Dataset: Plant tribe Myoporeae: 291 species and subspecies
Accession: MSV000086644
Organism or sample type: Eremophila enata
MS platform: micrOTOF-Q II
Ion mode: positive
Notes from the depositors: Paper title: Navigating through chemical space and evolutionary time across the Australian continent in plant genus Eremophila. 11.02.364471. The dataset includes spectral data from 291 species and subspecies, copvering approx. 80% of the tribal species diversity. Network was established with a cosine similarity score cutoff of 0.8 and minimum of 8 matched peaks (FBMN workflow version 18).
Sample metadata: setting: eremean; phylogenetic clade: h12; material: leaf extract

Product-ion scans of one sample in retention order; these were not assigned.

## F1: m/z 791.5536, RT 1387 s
#Mass	relative abundance
303.2239	20.1
321.2330	29.1
339.2520	43.6
340.2552	18.2
395.2412	100.0
396.2439	13.7
396.3113	13.0
407.3274	21.6
408.3277	12.9
453.3290	14.7

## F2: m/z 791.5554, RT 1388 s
#Mass	relative abundance
219.1748	9.7
291.2296	8.3
303.2348	34.4
321.2418	24.4
339.2490	40.2
340.2518	12.2
395.2382	100.0
396.2421	12.6
407.3252	16.2
453.3285	16.1

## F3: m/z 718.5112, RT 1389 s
#Mass	relative abundance
133.1005	15.8
285.2176	10.9
301.2307	9.7
303.2302	100.0
304.2328	19.6
321.2462	8.5
381.2734	16.6
587.4442	10.9
605.4533	46.9
606.4583	23.6

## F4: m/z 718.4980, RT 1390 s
#Mass	relative abundance
133.0988	24.0
303.2291	100.0
304.2255	24.8
321.2496	12.9
381.2526	18.0
559.4263	8.2
605.4539	50.1
606.4570	19.3
623.4652	14.8
624.4787	7.2

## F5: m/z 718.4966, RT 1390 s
#Mass	relative abundance
133.1021	14.7
301.2198	8.6
303.2311	100.0
304.2293	26.1
381.2594	26.7
382.2607	7.8
587.4423	19.4
605.4482	41.0
606.4550	28.0
623.4657	16.2

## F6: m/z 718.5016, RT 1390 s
#Mass	relative abundance
133.1021	19.1
285.2194	18.0
303.2282	100.0
304.2393	28.3
321.2419	17.8
381.2630	22.1
382.2730	14.5
605.4575	34.6
606.4507	15.8
623.4663	12.9

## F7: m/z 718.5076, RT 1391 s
#Mass	relative abundance
133.0977	13.9
285.2183	13.7
303.2294	100.0
304.2337	24.6
319.2289	8.6
381.2587	27.9
605.4512	35.7
605.5640	11.6
623.4618	25.2
624.4737	11.3

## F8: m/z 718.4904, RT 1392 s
#Mass	relative abundance
285.2180	29.7
303.2300	100.0
304.2260	27.5
321.2410	17.3
381.2557	24.1
605.4409	26.0
605.5364	11.5
623.4624	46.1
624.4594	19.4
683.4837	13.4

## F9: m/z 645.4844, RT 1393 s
#Mass	relative abundance
95.0821	52.2
271.2477	47.8
285.2197	59.4
289.2105	69.6
303.2318	100.0
321.2351	63.8
325.2761	71.0
339.2416	52.2
609.4833	47.1
627.4961	59.4

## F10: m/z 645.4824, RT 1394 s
#Mass	relative abundance
201.1604	65.6
271.2051	90.6
271.2340	99.2
272.2148	84.4
285.2166	66.4
289.2467	72.7
303.2292	100.0
339.2428	75.8
627.4783	85.9
628.5004	77.3

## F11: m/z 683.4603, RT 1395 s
#Mass	relative abundance
133.0983	18.6
267.2054	17.9
285.2162	100.0
286.2180	18.6
303.2302	65.9
304.2353	20.1
321.2422	73.9
339.2498	22.3
623.4610	63.0
624.4640	22.0

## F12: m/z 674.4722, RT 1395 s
#Mass	relative abundance
207.1682	7.7
301.2145	100.0
302.2221	29.4
303.2249	16.5
319.2227	81.1
320.2228	19.5
321.2386	13.9
339.2527	33.9
340.2615	13.6
659.4690	7.3

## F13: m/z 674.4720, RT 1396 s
#Mass	relative abundance
175.1641	6.2
283.2072	12.6
301.2132	100.0
302.2198	15.7
303.2269	10.5
317.2109	5.7
319.2233	64.9
320.2357	10.7
339.2538	34.7
340.2522	5.6

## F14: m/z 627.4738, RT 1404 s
#Mass	relative abundance
271.2366	18.3
303.2325	21.5
321.2414	12.2
573.4619	12.5
591.4642	24.1
592.4686	11.1
597.5045	15.6
598.4739	11.4
609.4839	100.0
610.4859	37.5

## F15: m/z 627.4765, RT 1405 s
#Mass	relative abundance
133.1018	17.3
271.2368	29.0
289.2518	21.0
303.2303	24.6
321.2375	18.5
573.4597	18.6
591.4735	24.2
609.4810	100.0
610.4894	75.9
627.4859	17.0

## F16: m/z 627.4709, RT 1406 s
#Mass	relative abundance
123.1165	12.4
271.2425	12.0
303.2281	14.0
307.2577	10.4
591.4932	18.4
592.4769	11.0
597.4821	16.7
609.4879	100.0
610.4803	46.7
611.4888	10.5

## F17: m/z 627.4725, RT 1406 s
#Mass	relative abundance
133.1009	15.0
271.2423	26.3
289.2509	12.5
303.2355	17.2
591.4730	22.6
597.5563	12.8
598.4845	16.6
609.4866	100.0
610.4873	44.4
611.4819	14.4

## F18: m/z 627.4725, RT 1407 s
#Mass	relative abundance
109.0999	12.2
133.0986	24.2
271.2435	22.0
285.2197	11.6
289.2448	12.4
303.2279	12.8
591.4710	16.6
597.4889	12.4
609.4821	100.0
610.4927	57.6

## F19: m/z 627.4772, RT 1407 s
#Mass	relative abundance
133.1007	25.4
271.2393	23.7
285.2215	12.3
289.2511	14.0
307.2610	17.1
591.4666	24.5
598.4826	12.9
609.4856	100.0
610.4882	57.3
611.4943	12.7

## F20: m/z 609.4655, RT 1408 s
#Mass	relative abundance
133.0999	83.3
269.2231	18.3
271.2396	23.9
289.2530	18.0
303.2289	19.9
561.4650	57.3
562.4571	26.4
573.4620	100.0
574.4663	40.2
591.4786	29.5

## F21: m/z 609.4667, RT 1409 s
#Mass	relative abundance
133.0997	88.6
271.2396	30.6
289.2494	36.3
290.2542	26.0
561.4668	60.1
562.4629	24.6
573.4647	100.0
574.4768	44.4
591.4768	23.4
592.4916	16.0

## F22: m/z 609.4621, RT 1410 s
#Mass	relative abundance
133.1008	92.0
269.2224	17.4
271.2401	32.2
289.2485	67.2
303.2350	27.0
561.4628	59.8
562.4634	18.8
573.4677	100.0
574.4641	50.6
591.4661	26.4

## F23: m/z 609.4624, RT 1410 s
#Mass	relative abundance
133.0995	95.5
271.2448	31.8
289.2497	80.3
290.2523	19.8
303.2299	25.3
561.4633	61.9
562.4678	22.2
573.4641	100.0
574.4697	41.7
591.4672	38.7

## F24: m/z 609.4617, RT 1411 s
#Mass	relative abundance
133.1000	66.0
271.2411	24.5
289.2488	100.0
290.2522	20.5
303.2305	34.8
561.4617	46.4
562.4754	20.3
573.4680	77.2
574.4637	44.6
591.4681	26.5

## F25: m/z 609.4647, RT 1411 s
#Mass	relative abundance
133.0981	88.0
271.2454	26.5
289.2510	100.0
290.2542	28.9
303.2273	43.0
561.4634	46.4
562.4675	18.3
573.4620	97.1
574.4658	50.4
591.4828	20.8

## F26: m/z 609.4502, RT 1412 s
#Mass	relative abundance
133.1016	38.4
271.2353	27.4
289.2513	100.0
290.2549	18.9
303.2286	23.0
561.4630	33.3
573.4616	63.1
574.4548	19.4
591.4680	16.1
592.4830	14.8

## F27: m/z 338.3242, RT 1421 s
#Mass	relative abundance
69.0684	91.2
71.0841	35.4
81.0683	38.6
83.0840	100.0
85.1006	31.7
95.0840	33.3
97.0998	90.1
100.0752	43.3
109.1006	31.9
121.0989	44.0

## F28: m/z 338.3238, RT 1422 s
#Mass	relative abundance
69.0688	69.9
81.0683	46.8
83.0845	100.0
95.0838	64.3
97.1004	89.6
100.0753	34.8
109.0995	38.4
111.1150	38.7
114.0895	36.9
135.1158	45.8

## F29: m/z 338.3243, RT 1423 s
#Mass	relative abundance
69.0685	70.6
71.0834	33.7
81.0685	38.6
83.0845	100.0
95.0853	43.0
97.1005	82.4
100.0748	39.3
114.0889	41.3
121.1000	31.1
135.1152	31.7

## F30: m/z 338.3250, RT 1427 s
#Mass	relative abundance
69.0693	73.3
71.0838	36.0
81.0683	43.1
83.0843	86.9
95.0851	43.5
97.1006	100.0
100.0734	38.4
111.1153	36.1
114.0907	35.8
135.1174	38.3

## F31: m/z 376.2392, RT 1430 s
#Mass	relative abundance
124.0855	36.7
209.1406	32.3
275.1739	41.6
292.1992	62.2
292.2431	26.0
293.1877	71.5
302.1859	100.0
302.2355	39.2
358.2906	29.4
374.2653	35.8

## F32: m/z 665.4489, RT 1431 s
#Mass	relative abundance
285.2272	10.1
287.2303	11.4
303.2403	11.1
305.2419	10.7
306.2432	11.0
341.2623	9.7
361.2336	100.0
362.2408	15.9
363.2627	11.0
663.4846	15.7

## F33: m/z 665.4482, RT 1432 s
#Mass	relative abundance
131.0843	9.8
251.1885	11.3
287.2344	32.3
303.2361	9.9
305.2442	13.9
327.2114	10.9
327.2619	10.9
328.2264	9.3
361.2327	100.0
362.2326	25.7

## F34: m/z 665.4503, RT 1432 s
#Mass	relative abundance
109.0996	7.3
269.2500	6.5
287.2397	14.1
288.2271	5.8
305.2439	13.1
306.2580	5.6
361.2296	100.0
361.3079	15.9
362.2346	10.9
663.4772	5.6

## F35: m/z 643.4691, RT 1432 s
#Mass	relative abundance
275.2394	7.6
287.2381	25.4
288.2497	11.1
303.2278	18.4
305.2458	45.3
306.2473	11.2
307.2424	11.2
321.2388	7.5
339.2524	100.0
340.2552	26.0

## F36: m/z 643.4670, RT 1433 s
#Mass	relative abundance
269.2243	7.1
287.2367	26.0
303.2290	11.2
305.2472	27.0
306.2433	14.7
313.2692	7.1
321.2467	9.3
339.2532	100.0
340.2554	18.9
589.4406	9.6

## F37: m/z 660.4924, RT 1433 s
#Mass	relative abundance
269.2256	4.7
287.2343	41.7
288.2392	7.2
289.2562	4.8
305.2456	100.0
306.2551	14.6
339.2513	52.0
340.2568	16.2
341.2125	3.5
341.2580	5.0

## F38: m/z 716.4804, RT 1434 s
#Mass	relative abundance
133.1037	7.5
201.1715	5.9
301.2162	84.5
302.2212	17.0
303.2252	19.3
319.2267	100.0
320.2302	25.3
321.2344	12.9
381.2636	9.6
605.4685	6.8

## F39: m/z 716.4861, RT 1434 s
#Mass	relative abundance
283.2018	9.1
301.2150	85.4
302.2180	20.7
303.2224	12.2
304.2374	5.7
319.2248	100.0
320.2361	18.8
321.2394	10.0
381.2563	9.7
605.4470	4.5

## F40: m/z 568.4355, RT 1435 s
#Mass	relative abundance
86.0973	15.4
238.1801	100.0
239.1782	22.7
256.1806	8.1
312.2109	26.7
313.2701	16.1
330.1838	4.8
330.2279	7.1
550.4261	15.3
551.4356	5.2

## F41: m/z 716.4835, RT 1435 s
#Mass	relative abundance
273.2153	2.4
283.1999	4.8
301.2151	76.5
302.2191	16.3
303.2291	10.0
304.2301	2.3
319.2272	100.0
320.2291	24.1
321.2355	6.4
381.2558	16.1

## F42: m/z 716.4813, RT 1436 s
#Mass	relative abundance
256.2136	2.3
283.2047	9.3
301.2127	78.6
302.2177	19.8
303.2346	5.8
319.2254	100.0
320.2263	20.7
321.2350	4.2
381.2559	14.8
382.2599	3.8

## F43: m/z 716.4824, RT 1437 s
#Mass	relative abundance
283.2020	10.6
301.2155	80.6
302.2188	16.9
303.2290	7.0
319.2253	100.0
320.2321	21.8
321.2365	5.0
381.2621	11.9
382.2653	3.2
382.3301	2.5

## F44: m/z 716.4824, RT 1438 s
#Mass	relative abundance
283.2035	7.4
301.2147	90.3
302.2186	17.0
303.2224	4.7
319.2242	100.0
320.2261	25.5
321.2360	4.2
363.2448	4.7
381.2640	14.8
382.2636	3.3

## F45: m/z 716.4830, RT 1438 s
#Mass	relative abundance
133.0966	3.1
283.2026	9.3
301.2133	91.0
302.2197	16.7
303.2279	4.3
319.2247	100.0
320.2304	19.2
321.2318	4.1
381.2668	10.3
382.2620	5.0

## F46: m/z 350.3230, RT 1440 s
#Mass	relative abundance
86.0930	100.0
112.0760	44.7
125.1153	14.1
154.1233	17.8
168.1303	14.4
182.1522	27.9

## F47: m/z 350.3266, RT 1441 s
#Mass	relative abundance
56.9295	23.3
84.0793	21.4
86.0981	75.2
87.0987	24.4
112.0752	100.0
140.1087	37.4
154.1294	19.9
168.1403	20.6
196.1755	19.5
227.2053	19.9

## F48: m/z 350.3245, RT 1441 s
#Mass	relative abundance
69.0680	40.2
69.0926	15.9
86.0962	100.0
111.1152	15.6
112.0768	54.0
113.0790	16.9

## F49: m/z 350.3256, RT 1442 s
#Mass	relative abundance
69.0688	29.0
84.0769	20.0
86.0944	100.0
87.0951	21.6
112.0762	69.3
114.0705	15.1
168.1399	26.0

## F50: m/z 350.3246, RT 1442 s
#Mass	relative abundance
69.0681	49.4
86.0967	82.0
112.0760	100.0
154.1233	21.0
157.1425	33.1
168.1366	30.5
224.2073	37.4

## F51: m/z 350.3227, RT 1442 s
#Mass	relative abundance
69.0690	41.7
86.0965	100.0
112.0730	81.8
113.0766	17.6
168.1317	28.7
308.3721	19.2

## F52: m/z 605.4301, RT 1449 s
#Mass	relative abundance
107.0916	6.9
133.0998	36.9
195.1321	10.8
229.2037	6.2
257.2111	6.5
285.2485	9.9
287.2238	8.9
303.2320	100.0
304.2292	33.6
589.4757	7.5

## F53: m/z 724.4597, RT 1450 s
#Mass	relative abundance
595.2033	100.0
705.4420	100.0

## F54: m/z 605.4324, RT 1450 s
#Mass	relative abundance
133.1000	24.6
133.1461	6.1
153.1320	5.9
185.1197	7.1
189.1569	6.5
285.2253	13.8
303.2349	100.0
304.2342	14.3
351.2443	6.1
589.4689	8.9

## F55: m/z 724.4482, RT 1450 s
#Mass	relative abundance
723.4713	100.0
723.8262	5.5
724.4737	46.9
724.7335	7.1

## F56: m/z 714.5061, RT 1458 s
#Mass	relative abundance
243.2133	20.4
262.2573	15.1
299.1990	100.0
303.2298	52.5
317.2096	49.5
516.4726	28.8
534.4833	43.8
535.4985	17.5
696.5511	31.2
697.5221	12.7

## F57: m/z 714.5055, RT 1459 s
#Mass	relative abundance
262.2542	22.4
271.2090	23.7
299.2021	100.0
300.2063	23.9
303.2312	72.2
317.2114	48.1
516.4792	31.3
534.4843	64.9
535.4876	27.1
696.5361	41.1

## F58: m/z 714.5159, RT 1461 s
#Mass	relative abundance
243.2032	17.3
262.2520	42.5
299.1990	100.0
303.2315	46.4
317.2070	40.0
516.4849	41.9
534.4891	63.1
535.4825	23.5
696.5270	29.3
697.5447	22.2

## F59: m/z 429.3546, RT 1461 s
#Mass	relative abundance
81.0692	47.8
85.0989	34.8
121.1019	56.0
147.1176	37.5
155.1082	43.5
175.1164	39.7
177.1620	41.3
393.3568	36.9
411.3646	100.0
412.3715	54.9

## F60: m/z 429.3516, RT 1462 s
#Mass	relative abundance
81.0702	56.4
83.0829	40.3
95.0825	47.9
109.1018	39.8
111.1146	51.6
159.1137	72.6
175.1171	52.1
411.3575	100.0
412.3535	40.8
412.4179	44.6

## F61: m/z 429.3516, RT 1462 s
#Mass	relative abundance
81.0697	25.4
95.0843	23.4
109.1032	26.1
145.1002	33.5
157.1023	30.4
163.1451	25.1
165.1557	25.1
393.3502	43.1
411.3592	100.0
412.3736	25.1

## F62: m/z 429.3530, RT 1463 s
#Mass	relative abundance
81.0672	100.0
85.1016	38.7
95.0871	66.7
109.0974	60.9
111.1151	37.4
135.1149	40.7
161.1316	36.2
211.1796	35.0
271.1963	51.8
411.3672	96.3

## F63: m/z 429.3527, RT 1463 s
#Mass	relative abundance
67.0496	49.7
69.0677	64.4
95.0868	71.4
97.1080	77.6
123.1148	72.7
125.1357	58.1
175.1060	97.9
229.1579	57.4
393.3581	100.0
411.3630	94.4

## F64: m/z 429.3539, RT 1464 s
#Mass	relative abundance
69.0663	63.2
81.0679	100.0
97.0973	88.5
161.1320	46.0
187.1425	52.3
215.1419	63.2
243.2372	46.0
393.3488	56.9
411.3557	95.4
412.3620	51.7

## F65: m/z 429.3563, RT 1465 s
#Mass	relative abundance
81.0676	68.6
95.0878	57.7
97.0979	40.0
109.0987	65.7
121.0980	47.4
137.1367	49.7
155.1176	40.0
159.1092	39.4
167.1231	41.2
411.3609	100.0

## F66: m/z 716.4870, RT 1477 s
#Mass	relative abundance
301.2129	81.5
302.2193	10.4
303.2280	32.1
304.2266	9.3
319.2242	100.0
320.2245	35.7
321.2423	5.1
535.4693	5.6

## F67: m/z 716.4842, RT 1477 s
#Mass	relative abundance
133.1009	7.4
283.2034	7.7
301.2154	70.4
302.2187	14.6
303.2300	36.7
304.2310	7.7
319.2249	100.0
320.2255	25.5
321.2326	7.4
322.2387	5.2

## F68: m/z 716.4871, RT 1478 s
#Mass	relative abundance
133.0988	3.3
283.2046	5.7
301.2148	93.3
302.2161	13.6
303.2318	31.0
304.2358	4.3
319.2233	100.0
320.2241	21.4
363.2691	3.0
364.2530	4.1

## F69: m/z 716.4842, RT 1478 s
#Mass	relative abundance
133.0982	2.9
273.2398	3.2
283.2072	3.6
301.2145	70.6
302.2196	10.2
303.2318	31.2
304.2346	11.8
319.2250	100.0
320.2295	27.6
363.2374	3.7

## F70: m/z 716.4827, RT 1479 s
#Mass	relative abundance
133.1010	4.1
161.1281	1.7
283.2050	6.4
301.2145	79.1
302.2161	16.0
303.2313	34.7
304.2333	5.0
319.2256	100.0
320.2272	22.5
321.2282	2.6

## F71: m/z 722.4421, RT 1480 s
#Mass	relative abundance
303.2390	5.9
403.2420	100.0
404.2462	36.5

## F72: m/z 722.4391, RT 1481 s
#Mass	relative abundance
303.2290	9.4
341.2101	8.2
403.2468	100.0
404.2556	29.0
404.3203	7.2
556.4434	4.7

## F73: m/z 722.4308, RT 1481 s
#Mass	relative abundance
247.2311	7.0
304.2097	6.9
403.2469	100.0
404.2457	53.6
404.3247	6.8

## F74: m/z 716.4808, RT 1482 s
#Mass	relative abundance
273.2203	1.8
283.2013	6.5
301.2141	72.2
302.2186	15.3
303.2299	26.5
304.2328	5.5
319.2244	100.0
320.2275	22.0
321.2349	2.5
363.2557	1.9

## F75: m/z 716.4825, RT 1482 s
#Mass	relative abundance
133.1010	4.7
283.2044	4.6
301.2149	61.0
302.2172	13.9
303.2308	33.1
304.2327	6.3
319.2243	100.0
320.2280	24.1
321.2341	1.7
363.2464	2.9

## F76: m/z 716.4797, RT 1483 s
#Mass	relative abundance
283.2027	4.9
301.2147	74.4
302.2199	12.0
303.2315	28.2
304.2336	5.5
319.2255	100.0
320.2297	22.4
321.2286	2.7
363.2604	2.6
452.8706	2.1

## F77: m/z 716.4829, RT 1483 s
#Mass	relative abundance
133.1004	1.9
283.2060	5.5
301.2160	71.8
302.2169	11.0
303.2300	27.3
304.2321	7.0
319.2249	100.0
320.2300	19.9
321.2255	3.7
363.2563	1.7

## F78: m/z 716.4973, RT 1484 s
#Mass	relative abundance
273.2197	2.7
283.2019	4.7
301.2161	70.0
302.2173	12.5
303.2309	32.5
304.2332	7.2
319.2260	100.0
320.2291	18.6
321.2284	4.6
363.2452	3.0

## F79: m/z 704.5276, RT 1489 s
#Mass	relative abundance
133.0981	15.5
271.2368	9.3
289.2521	100.0
290.2544	26.2
303.2334	22.3
304.2375	12.0
573.4629	12.1
591.4805	16.9
633.4683	13.9
634.4639	17.5

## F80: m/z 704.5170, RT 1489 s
#Mass	relative abundance
133.0982	16.4
289.2505	100.0
290.2521	19.0
291.2622	9.2
303.2296	38.8
304.2334	11.2
305.2560	8.3
591.4681	10.8
592.4886	7.7
633.4932	7.7

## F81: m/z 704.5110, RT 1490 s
#Mass	relative abundance
271.2387	10.8
289.2489	100.0
290.2600	25.0
303.2296	37.8
304.2318	15.3
305.2421	12.9
306.2438	8.2
591.4723	11.7
592.4861	7.6
633.4426	7.2

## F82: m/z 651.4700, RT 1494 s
#Mass	relative abundance
133.0992	48.0
135.1253	8.9
191.1555	9.9
271.2412	15.6
289.2445	11.9
303.2389	12.1
561.4677	17.7
562.4664	9.5
573.4648	100.0
574.4639	30.2

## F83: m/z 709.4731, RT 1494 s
#Mass	relative abundance
101.0708	29.1
287.2328	34.7
403.2632	41.7
404.2389	52.8
707.4756	100.0
707.6094	25.1

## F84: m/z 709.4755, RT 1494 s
#Mass	relative abundance
101.0720	38.7
288.3000	33.3
403.2348	54.0
404.2421	36.0
595.2302	32.7
694.6186	46.7
707.4923	100.0
707.5858	44.7

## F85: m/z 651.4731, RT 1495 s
#Mass	relative abundance
133.1008	39.2
134.1036	8.6
271.2425	11.3
287.2290	7.8
301.2089	7.8
561.4520	13.4
562.4664	9.2
573.4622	100.0
573.6331	6.9
574.4668	28.7

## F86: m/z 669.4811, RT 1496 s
#Mass	relative abundance
133.0994	8.8
271.2378	7.1
285.2215	7.2
289.2520	8.1
307.2628	8.8
591.4766	14.2
592.4653	6.6
609.4816	100.0
610.4893	31.2
611.5019	8.6

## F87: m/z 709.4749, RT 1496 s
#Mass	relative abundance
101.0704	50.6
327.1964	37.8
366.2985	34.7
403.2766	37.2
707.4838	100.0

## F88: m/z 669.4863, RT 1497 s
#Mass	relative abundance
123.1141	9.7
133.0999	10.9
285.2169	9.5
289.2483	11.7
303.2402	11.1
307.2632	13.1
591.4697	14.2
592.4675	10.4
609.4877	100.0
610.4876	53.0

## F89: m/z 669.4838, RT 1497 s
#Mass	relative abundance
133.0973	24.7
271.2436	10.8
285.2159	15.0
289.2458	15.9
303.2252	15.6
307.2669	15.4
591.4741	16.2
592.4823	11.4
609.4926	100.0
610.4964	64.5

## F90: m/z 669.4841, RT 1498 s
#Mass	relative abundance
133.1020	21.3
271.2413	10.2
285.2176	17.9
303.2412	9.1
307.2589	19.9
591.4676	22.1
592.4870	8.9
609.4907	100.0
610.4917	46.4
611.5014	9.3

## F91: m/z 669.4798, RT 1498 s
#Mass	relative abundance
81.0688	19.1
133.0986	14.8
271.2365	17.6
285.2149	13.6
289.2490	17.1
307.2653	17.9
591.4753	26.1
609.4911	100.0
610.4865	74.0
611.4882	13.4

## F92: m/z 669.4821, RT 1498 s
#Mass	relative abundance
123.1138	7.5
133.1028	20.0
201.1586	6.9
271.2499	10.1
289.2472	7.5
307.2587	7.8
591.5165	15.1
592.4918	12.2
609.4893	100.0
610.4934	47.9

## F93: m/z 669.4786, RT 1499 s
#Mass	relative abundance
133.0981	19.7
135.1187	8.4
285.2273	17.5
289.2510	16.7
303.2216	8.7
307.2621	20.0
591.4658	19.9
609.4851	100.0
610.4874	58.4
611.4815	11.1

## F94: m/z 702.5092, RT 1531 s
#Mass	relative abundance
133.0959	6.1
199.1609	5.6
287.2334	28.8
288.2383	9.5
303.2291	36.8
304.2362	13.1
305.2469	100.0
306.2545	14.2
385.2133	5.0
589.4561	9.9

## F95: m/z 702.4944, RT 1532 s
#Mass	relative abundance
269.2176	5.4
287.2348	47.8
288.2495	6.0
303.2325	26.2
304.2310	5.5
305.2453	100.0
306.2452	25.6
363.2492	5.5
589.4610	5.9
589.5306	4.7

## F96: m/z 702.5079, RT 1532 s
#Mass	relative abundance
99.0762	3.6
257.2291	3.1
269.2235	4.4
287.2344	36.3
288.2348	8.9
303.2316	19.6
304.2360	11.2
305.2452	100.0
306.2485	23.9
307.2533	3.2

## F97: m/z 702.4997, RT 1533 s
#Mass	relative abundance
133.0936	2.7
189.1514	3.9
269.2230	5.9
287.2332	28.7
288.2417	9.3
303.2322	20.9
304.2350	9.6
305.2456	100.0
306.2484	23.9
307.2558	3.0

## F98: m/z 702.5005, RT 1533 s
#Mass	relative abundance
269.2241	2.9
285.2112	2.5
287.2345	28.0
288.2354	7.6
303.2305	18.2
304.2297	7.0
305.2449	100.0
306.2493	19.8
306.3424	1.6
307.2548	1.7

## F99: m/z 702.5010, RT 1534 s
#Mass	relative abundance
93.0673	1.4
269.2212	4.0
287.2343	30.9
288.2395	5.5
303.2323	23.5
304.2387	4.7
305.2455	100.0
306.2488	16.6
307.2503	2.2
519.3494	1.4

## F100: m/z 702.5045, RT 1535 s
#Mass	relative abundance
77.0341	1.6
133.0963	1.4
269.2253	2.9
287.2360	25.2
288.2349	6.4
303.2308	16.7
304.2320	4.6
305.2461	100.0
306.2510	19.1
548.9501	1.3

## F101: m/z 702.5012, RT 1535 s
#Mass	relative abundance
269.2275	2.2
287.2350	31.5
288.2412	4.5
303.2303	17.1
304.2281	4.3
304.3337	2.1
305.2463	100.0
306.2518	19.2
307.2488	3.9
471.7882	1.9

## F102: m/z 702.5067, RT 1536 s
#Mass	relative abundance
85.0624	1.7
181.1570	1.7
269.2219	3.0
287.2328	25.5
288.2413	5.0
303.2315	13.2
304.2347	5.3
305.2456	100.0
306.2488	20.8
307.2602	1.8
